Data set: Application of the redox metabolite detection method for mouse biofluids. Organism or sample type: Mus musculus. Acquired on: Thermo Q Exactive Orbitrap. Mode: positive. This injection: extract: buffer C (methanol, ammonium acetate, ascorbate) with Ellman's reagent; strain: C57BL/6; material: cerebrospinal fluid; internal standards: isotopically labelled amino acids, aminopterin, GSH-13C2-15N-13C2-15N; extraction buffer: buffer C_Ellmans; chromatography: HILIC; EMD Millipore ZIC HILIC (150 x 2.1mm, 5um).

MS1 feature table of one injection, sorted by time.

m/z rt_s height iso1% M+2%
304.023 731 4.2e4 - -
483.972 731 4.1e4 - -
295.950 731 3.1e4 - -
679.897 731 2.8e4 - -
183.101 731 2.4e4 - -
482.938 731 2.4e4 - -
685.914 731 2.2e4 - -
284.991 733 8.4e4 - -
302.989 733 6.4e4 - -
363.923 733 6.0e4 - -
345.050 733 4.8e4 - -
265.946 733 3.3e4 - -
261.121 733 3.1e4 - -
343.912 733 2.9e4 - -
125.096 733 2.6e4 - -
457.973 733 2.6e4 - -
664.461 733 2.4e4 - -
125.038 733 2.1e4 - -
239.127 733 1.9e4 - -
318.967 735 8.4e4 - -
434.140 735 7.1e4 - -
296.985 735 5.5e4 - -
456.122 735 3.8e4 - -
375.223 735 3.5e4 - -
384.938 735 2.9e4 - -
493.349 735 2.8e4 - -
255.008 735 2.7e4 - -
220.182 735 2.5e4 - -
361.027 735 2.3e4 - -
277.940 735 2.2e4 - -
237.169 735 2.2e4 - -
480.914 735 2.1e4 - -
122.096 735 2.1e4 - -
225.196 735 1.9e4 - -
102.091 737 2.6e4 - -
383.904 737 2.6e4 - -
189.148 737 2.5e4 - -
112.039 737 2.4e4 - -
154.086 737 2.2e4 - -
138.055 737 2.1e4 - -
186.185 737 2.0e4 - -
539.162 737 1.9e4 - -
212.164 737 1.8e4 - -
232.042 740 5.8e4 - -
218.988 740 4.3e4 - -
301.955 740 4.0e4 - -
205.154 740 3.4e4 - -
250.050 740 2.9e4 - -
612.180 740 2.8e4 - -
600.003 740 2.6e4 - -
415.211 740 2.4e4 - -
140.118 740 2.3e4 - -
211.169 740 2.2e4 - -
90.091 740 2.0e4 - -
188.129 740 2.0e4 - -
240.096 740 1.9e4 - -
151.075 740 1.8e4 - -
349.929 742 3.1e4 - -
488.358 742 2.9e4 - -
445.119 742 2.8e4 - -
521.380 742 2.2e4 - -
118.086 742 2.1e4 - -
248.040 742 2.0e4 - -
203.143 742 1.9e4 - -
139.018 744 1.2e5 - -
686.199 744 2.3e4 - -
424.363 744 1.9e4 - -
448.290 746 2.9e4 - -
550.217 746 1.9e4 - -
196.133 746 1.9e4 - -
177.039 748 3.5e4 - -
332.999 748 2.7e4 - -
294.227 748 2.6e4 - -
261.121 748 2.3e4 - -
127.112 748 2.2e4 - -
154.086 748 2.1e4 - -
435.300 748 2.1e4 - -
252.159 748 2.0e4 - -
177.112 748 1.8e4 - -
139.018 751 1.2e5 - -
125.037 751 2.4e4 - -
123.080 751 2.4e4 - -
236.113 751 2.2e4 - -
130.933 751 2.1e4 - -
145.170 751 1.9e4 - -
198.112 751 1.9e4 - -
136.062 753 3.9e4 - -
251.070 753 2.2e4 - -
79.021 753 2.1e4 - -
117.102 753 2.0e4 - -
213.185 753 1.8e4 - -
298.187 755 8.3e4 - -
164.128 755 4.0e4 - -
438.378 755 3.5e4 - -
297.057 755 2.7e4 - -
206.067 755 2.7e4 - -
664.461 755 2.6e4 - -
217.107 755 2.4e4 - -
252.123 755 2.3e4 - -
274.910 755 2.3e4 - -
